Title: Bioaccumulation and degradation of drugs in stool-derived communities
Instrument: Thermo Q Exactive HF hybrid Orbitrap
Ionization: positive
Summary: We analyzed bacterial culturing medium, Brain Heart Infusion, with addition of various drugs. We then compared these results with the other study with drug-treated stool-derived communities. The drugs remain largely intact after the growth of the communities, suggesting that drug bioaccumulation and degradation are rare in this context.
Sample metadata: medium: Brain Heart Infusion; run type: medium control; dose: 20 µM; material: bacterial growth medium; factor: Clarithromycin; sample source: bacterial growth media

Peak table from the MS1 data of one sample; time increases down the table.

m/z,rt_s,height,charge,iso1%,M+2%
245.1608,149,1.9e6,1,10,-
681.3221,149,1.3e6,-,-,-
122.0636,149,1.1e6,-,-,-
141.0659,149,1.0e6,-,-,-
310.1739,149,9.0e5,-,-,-
354.2001,149,8.2e5,-,-,-
224.1757,149,7.5e5,-,-,-
183.1129,149,7.3e5,-,-,-
620.2720,149,6.9e5,1,22,-
156.0769,149,5.9e5,-,-,-
568.2740,149,5.8e5,-,-,-
105.0372,149,4.2e5,-,-,-
251.1368,149,3.8e5,-,-,-
524.3081,149,3.8e5,-,-,-
201.1369,149,3.4e5,-,-,-
225.1212,150,3.7e6,-,-,-
551.2997,150,2.0e6,2,46,-
708.3808,150,1.7e6,1,38,-
222.1213,150,1.1e6,-,-,-
562.2905,150,9.5e5,-,-,-
134.1127,150,9.0e5,-,-,-
89.0713,150,8.0e5,-,-,-
181.0583,150,7.9e5,-,-,-
194.0223,150,5.7e5,-,-,-
588.3037,150,4.5e5,-,-,-
247.1031,150,1.9e6,1,9,-
243.1340,150,1.8e6,1,9,-
730.3626,150,1.3e6,-,-,-
573.2816,150,1.3e6,2,59,-
525.2672,150,1.2e6,1,27,-
315.0903,150,1.2e6,-,-,-
328.1392,150,8.7e5,-,-,-
607.2752,150,1.2e6,2,59,-
124.0871,150,1.2e6,-,-,-
201.0871,150,1.1e6,-,-,-
245.0897,150,8.1e5,-,-,-
259.1032,150,7.8e5,-,-,-
641.2697,150,7.0e5,2,97,-
267.0718,150,6.9e5,-,-,-
383.0779,150,6.8e5,-,-,-
675.2635,150,6.3e5,-,-,-
327.0904,150,4.8e5,-,-,-
798.3498,150,3.5e5,-,-,-
245.0510,151,3.1e6,-,-,-
313.0383,151,2.1e6,-,-,-
381.0258,151,1.6e6,1,14,-
547.2490,151,1.2e6,1,27,-
702.8635,151,8.5e5,-,-,-
350.1213,151,6.2e5,-,-,-
215.1268,151,5.9e5,-,-,-
165.0135,151,5.8e5,-,-,-
335.0591,151,5.6e5,-,-,-
497.9947,151,5.1e5,-,-,-
838.8386,151,5.0e5,-,-,-
218.1516,151,4.8e5,-,-,-
449.0132,151,4.8e5,-,-,-
773.9369,151,4.7e5,-,-,-
709.2577,151,4.4e5,2,77,-
236.1118,151,4.2e5,-,-,-
455.2258,151,4.1e5,-,-,-
637.2184,151,3.7e5,-,-,-
331.2074,151,3.4e5,-,-,-
434.0000,151,4.6e6,1,11,-
498.9015,151,4.3e6,1,9,-
362.0200,151,3.4e6,1,10,-
185.1148,151,3.0e6,1,9,-
501.9875,151,2.8e6,1,13,-
294.0326,151,2.1e6,1,13,-
236.0716,151,1.3e6,1,13,-
301.1109,151,1.1e6,-,-,-
165.0547,151,1.1e6,-,-,-
136.0758,151,1.1e6,-,-,-
437.0860,151,1.0e6,-,-,-
430.0074,151,8.3e5,-,-,-
176.0658,151,7.9e5,-,-,-
505.0736,151,7.2e5,-,-,-
132.0033,151,6.7e5,-,-,-
705.9504,151,6.4e5,-,-,-
101.0035,151,6.2e5,-,-,-
569.2308,151,6.1e5,-,-,-
91.9804,151,6.0e5,-,-,-
703.3043,151,5.3e5,1,34,-
90.9799,151,4.9e5,-,-,-
641.0478,151,4.5e5,-,-,-
92.9812,151,4.4e5,-,-,-
123.0442,151,3.8e5,-,-,-
90.9927,151,3.3e5,-,-,-
87.0444,152,4.6e6,-,-,-
86.0604,152,4.1e6,-,-,-
566.8889,152,2.6e6,1,6,-
569.9752,152,1.6e6,-,-,-
634.8764,152,1.4e6,1,10,-
637.9622,152,1.0e6,-,-,-
770.8506,152,8.9e5,-,-,-
119.0835,152,8.4e5,-,-,-
573.0612,152,6.8e5,-,-,-
369.0987,152,6.6e5,-,-,-
203.0767,152,5.6e5,-,-,-
777.0230,152,3.6e5,-,-,-
342.0150,152,3.6e5,-,-,-
126.1366,152,3.4e6,-,-,-
170.1004,152,8.2e5,-,-,-
206.0400,152,8.2e5,-,-,-
80.1314,152,5.8e5,-,-,-
381.0620,152,4.9e5,-,-,-
274.0274,152,4.3e5,-,-,-
413.0882,152,4.1e5,-,-,-
96.0811,152,3.3e5,-,-,-
146.1176,152,4.0e6,1,8,-
301.0747,152,3.0e6,1,10,-
433.2423,152,1.8e6,1,22,-
369.0623,152,1.3e6,-,-,-
216.0220,152,1.2e6,-,-,-
521.1596,152,1.2e6,-,-,-
399.2349,152,9.3e5,-,-,-
555.2451,152,7.6e5,-,-,-
437.0496,152,7.1e5,-,-,-
105.0426,152,6.4e5,-,-,-
513.2322,152,6.1e5,-,-,-
340.1843,152,5.6e5,-,-,-
589.1473,152,5.4e5,-,-,-
449.0495,152,4.5e5,-,-,-
343.0489,152,3.3e5,-,-,-
505.0366,152,3.2e5,-,-,-
304.0594,152,3.2e5,-,-,-
148.0345,153,3.2e6,-,-,-
377.9760,153,3.1e6,-,-,-
228.0219,153,2.7e6,-,-,-
69.0340,153,2.4e6,-,-,-
296.0093,153,2.4e6,-,-,-
499.1775,153,2.1e6,1,28,-
497.2043,153,1.9e6,1,27,-
255.1316,153,1.7e6,-,-,-
445.9635,153,1.6e6,-,-,-
277.1134,153,1.3e6,-,-,-
376.1869,153,1.1e6,-,-,-
513.9510,153,9.9e5,-,-,-
313.0746,153,9.6e5,-,-,-
491.2501,153,8.4e5,1,28,-
345.1011,153,8.4e5,-,-,-
296.1582,153,8.3e5,-,-,-
363.9969,153,7.6e5,-,-,-
263.0979,153,7.3e5,-,-,-
330.1401,153,6.6e5,-,-,-
275.0614,153,6.4e5,-,-,-
331.0854,153,6.4e5,-,-,-
581.9378,153,6.1e5,-,-,-
284.0095,153,5.9e5,-,-,-
541.1682,153,5.7e5,-,-,-
519.1862,153,5.6e5,-,-,-
351.9968,153,4.9e5,-,-,-
424.2168,153,4.8e5,-,-,-
402.1239,153,4.3e5,-,-,-
338.1692,153,4.3e5,-,-,-
304.1243,153,4.0e5,-,-,-
387.1614,153,3.8e5,-,-,-
577.2268,153,3.6e5,-,-,-
416.1397,153,3.3e5,-,-,-
180.0743,153,1.3e6,-,-,-
398.1273,153,5.8e5,-,-,-
173.0921,153,5.3e5,-,-,-
374.2286,153,4.2e5,-,-,-
116.4221,153,3.8e5,-,-,-
163.1097,153,3.3e5,-,-,-
475.2223,153,2.5e6,1,25,-
311.0589,153,2.1e6,-,-,-
225.0346,153,1.3e6,-,-,-
360.2132,153,1.3e6,-,-,-
84.0812,153,1.3e6,-,-,-
279.1339,153,1.2e6,-,-,-
249.0847,153,1.0e6,-,-,-
186.0874,153,1.0e6,-,-,-
271.0401,153,1.0e6,-,-,-
209.0921,153,9.4e5,-,-,-
402.2349,153,8.9e5,-,-,-
318.2023,153,8.3e5,-,-,-
326.1693,153,8.1e5,-,-,-
393.0257,153,8.0e5,-,-,-
382.1952,153,7.8e5,-,-,-
467.1747,153,7.4e5,-,-,-
379.0465,153,6.8e5,-,-,-
552.2152,153,6.7e5,-,-,-
299.0589,153,6.3e5,-,-,-
215.0404,153,6.2e5,-,-,-
384.1117,153,6.1e5,-,-,-
356.1796,153,5.9e5,-,-,-
328.1502,153,5.8e5,-,-,-
394.1585,153,5.8e5,-,-,-
461.0132,153,5.2e5,-,-,-
348.1595,153,5.1e5,-,-,-
197.0534,153,5.1e5,-,-,-
536.2693,153,5.1e5,-,-,-
105.0679,153,5.0e5,-,-,-
597.2886,153,4.5e5,-,-,-
318.1485,153,4.5e5,-,-,-
252.0956,153,4.4e5,-,-,-
373.1591,153,4.3e5,-,-,-
648.2624,153,4.2e5,-,-,-
338.1188,153,4.1e5,-,-,-
529.0007,153,3.9e5,-,-,-
350.1323,153,3.6e5,-,-,-
264.1080,153,3.6e5,-,-,-
375.1876,153,3.4e5,-,-,-
80.0499,153,3.4e5,-,-,-
393.2112,153,3.3e5,-,-,-
169.9859,153,3.3e5,-,-,-
192.0243,153,3.3e5,-,-,-
184.0945,154,3.2e6,-,-,-
247.0802,154,2.8e6,-,-,-
325.0383,154,2.8e6,-,-,-
227.1027,154,2.3e6,-,-,-
530.2333,154,1.9e6,1,25,-
101.0600,154,1.9e6,-,-,-
303.0563,154,1.7e6,-,-,-
167.0815,154,1.7e6,-,-,-
221.0955,154,1.7e6,-,-,-
199.1077,154,1.7e6,-,-,-
626.2796,154,1.4e6,1,44,-
358.1610,154,1.3e6,-,-,-
501.2195,154,1.2e6,-,-,-
316.1868,154,1.1e6,-,-,-
514.2871,154,9.9e5,1,26,-
272.1604,154,9.5e5,-,-,-
571.2722,154,8.8e5,-,-,-
380.1429,154,8.4e5,-,-,-
523.2008,154,8.4e5,-,-,-
274.1763,154,8.3e5,-,-,-
445.1925,154,8.1e5,-,-,-
372.1766,154,7.9e5,-,-,-
326.1820,154,7.6e5,-,-,-
126.0220,154,7.2e5,-,-,-
231.0976,154,6.9e5,-,-,-
593.2540,154,6.5e5,-,-,-
68.0500,154,6.0e5,-,-,-
243.0775,154,6.0e5,-,-,-
143.1180,154,5.9e5,-,-,-
358.1972,154,5.0e5,-,-,-
324.0593,154,4.4e5,-,-,-
440.1272,154,4.2e5,-,-,-
429.1981,154,4.1e5,-,-,-
244.0928,154,4.0e5,-,-,-
546.2593,154,3.3e5,-,-,-
604.2974,154,4.5e6,1,37,-
354.0772,154,3.5e6,-,-,-
205.0683,154,2.0e6,-,-,-
117.0680,154,1.3e6,-,-,-
138.0526,154,1.0e6,-,-,-
628.3295,154,8.8e5,1,30,-
418.1457,154,6.2e5,-,-,-
650.3114,154,5.5e5,-,-,-
102.0917,154,4.2e5,-,-,-
290.1087,154,3.8e5,-,-,-
202.1227,154,3.5e5,-,-,-
100.0760,155,1.9e6,-,-,-
274.0910,155,1.8e6,-,-,-
327.1164,155,1.4e6,-,-,-
277.0895,155,1.3e6,-,-,-
518.2457,155,6.9e5,-,-,-
244.0794,155,5.6e5,-,-,-
405.2120,155,5.3e5,-,-,-
225.0982,155,3.7e6,-,-,-
316.1366,155,2.6e6,-,-,-
229.1183,155,2.1e6,-,-,-
371.2289,155,2.0e6,1,18,-
354.1642,155,1.6e6,-,-,-
365.1798,155,1.1e6,-,-,-
276.1442,155,1.1e6,-,-,-
379.1954,155,9.5e5,-,-,-
198.0973,155,9.3e5,-,-,-
381.2112,155,9.3e5,-,-,-
281.1131,155,9.2e5,-,-,-
553.3345,155,8.5e5,-,-,-
417.2342,155,7.9e5,-,-,-
153.0659,155,7.5e5,-,-,-
499.2199,155,6.6e5,-,-,-
347.1562,155,6.4e5,-,-,-
280.1291,155,6.3e5,-,-,-
477.2375,155,6.0e5,-,-,-
383.2290,155,3.8e5,-,-,-
273.0881,155,3.7e5,-,-,-
575.3166,155,3.4e5,-,-,-
212.0916,155,3.4e5,-,-,-
160.0968,155,3.4e5,-,-,-
253.1184,156,4.3e6,-,-,-
356.1452,156,4.0e6,1,15,-
346.1973,156,3.7e6,-,-,-
706.3742,156,3.7e6,1,35,-
295.1289,156,2.8e6,-,-,-
312.1529,156,2.8e6,-,-,-
282.1425,156,2.6e6,-,-,-
325.1483,156,2.3e6,-,-,-
329.1819,156,2.2e6,1,14,-
607.3062,156,2.0e6,1,27,-
281.0743,156,1.9e6,-,-,-
148.0968,156,1.8e6,-,-,-
310.1760,156,1.8e6,-,-,-
330.1296,156,1.4e6,-,-,-
342.1637,156,1.4e6,-,-,-
557.8188,156,1.4e6,2,57,-
472.2047,156,1.4e6,-,-,-
510.2331,156,1.2e6,-,-,-
378.1273,156,1.1e6,-,-,-
359.2290,156,1.1e6,-,-,-
368.1799,156,1.1e6,-,-,-
463.2166,156,9.9e5,-,-,-
452.2480,156,9.2e5,-,-,-
561.2846,156,8.3e5,-,-,-
324.1550,156,8.3e5,-,-,-
275.1006,156,8.0e5,-,-,-
334.1971,156,7.8e5,-,-,-
421.2558,156,7.3e5,-,-,-
774.9029,156,7.1e5,2,101,-
111.5895,156,7.0e5,-,-,-
479.2975,156,6.8e5,-,-,-
451.2166,156,5.8e5,-,-,-
174.0874,156,5.7e5,-,-,-
462.2333,156,5.6e5,-,-,-
677.3982,156,5.4e5,-,-,-
369.1381,156,5.3e5,-,-,-
422.1996,156,5.2e5,-,-,-
367.1955,156,5.1e5,-,-,-
329.2183,156,5.1e5,-,-,-
218.1135,156,5.0e5,-,-,-
353.1800,156,5.0e5,-,-,-
375.2239,156,4.8e5,-,-,-
208.1808,156,4.4e5,-,-,-
380.1812,156,3.8e5,-,-,-
728.3050,156,3.2e6,1,45,-
690.3435,156,3.2e6,1,39,-
207.0798,156,2.9e6,-,-,-
134.0812,156,2.8e6,-,-,-
488.2509,156,2.8e6,1,33,-
436.2166,156,2.1e6,-,-,-
471.1888,156,2.0e6,-,-,-
251.1061,156,1.9e6,-,-,-
213.1234,156,1.2e6,-,-,-
470.3338,156,1.1e6,-,-,-
102.0552,156,1.0e6,-,-,-
330.1659,156,9.6e5,-,-,-
430.2662,156,8.6e5,-,-,-
447.2595,156,8.4e5,-,-,-
339.1645,156,7.4e5,-,-,-
321.1851,156,6.5e5,-,-,-
429.2340,156,6.1e5,-,-,-
542.2450,156,5.4e5,-,-,-
474.2562,156,5.3e5,-,-,-
401.2388,156,5.2e5,-,-,-
493.2385,156,4.7e5,-,-,-
88.0761,156,4.6e5,-,-,-
180.0866,156,4.5e5,-,-,-
229.0618,156,3.9e5,-,-,-
413.2026,156,3.7e5,-,-,-
242.1499,156,3.6e5,-,-,-
283.1269,156,3.7e6,1,11,-
197.0895,156,3.1e6,-,-,-
664.3277,156,2.4e6,1,33,-
345.2132,156,1.5e6,-,-,-
391.1971,156,1.4e6,1,23,-
337.1607,156,9.5e5,-,-,-
604.3187,156,9.3e5,-,-,-
776.3459,156,9.1e5,1,44,-
291.1550,156,9.0e5,-,-,-
368.2294,156,8.4e5,-,-,-
366.1647,156,8.1e5,-,-,-
316.1267,156,7.1e5,-,-,-
365.1923,156,6.8e5,-,-,-
395.2030,156,6.7e5,-,-,-
298.1375,156,5.5e5,-,-,-
527.3194,156,5.1e5,-,-,-
405.1798,156,5.1e5,-,-,-
227.1390,156,4.6e5,-,-,-
746.3721,156,3.8e5,-,-,-
284.1605,156,3.5e5,-,-,-
557.3293,156,3.2e5,-,-,-
294.1448,157,4.2e6,1,20,-
129.1023,157,3.6e6,-,-,-
454.2660,157,2.6e6,1,23,-
304.1866,157,2.3e6,-,-,-
302.1710,157,1.6e6,-,-,-
148.0426,157,1.3e6,-,-,-
373.2082,157,1.2e6,-,-,-
157.0972,157,9.0e5,-,-,-
471.2564,157,5.8e5,-,-,-
471.2196,157,5.6e5,-,-,-
240.1343,157,5.2e5,-,-,-
459.2445,157,4.1e5,-,-,-
417.1915,157,3.4e5,-,-,-
245.0768,157,4.0e6,1,12,-
127.0503,157,2.5e6,-,-,-
401.2871,157,2.2e6,1,24,-
387.2713,157,2.2e6,1,23,-
385.2195,157,2.1e6,-,-,-
578.2490,157,2.0e6,1,26,-
632.3223,157,8.8e5,-,-,-
594.3245,157,7.4e5,-,-,-
366.1776,157,7.1e5,-,-,-
447.2445,157,6.6e5,-,-,-
446.2612,157,6.4e5,-,-,-
568.2731,157,5.3e5,-,-,-
310.1397,157,5.2e5,-,-,-
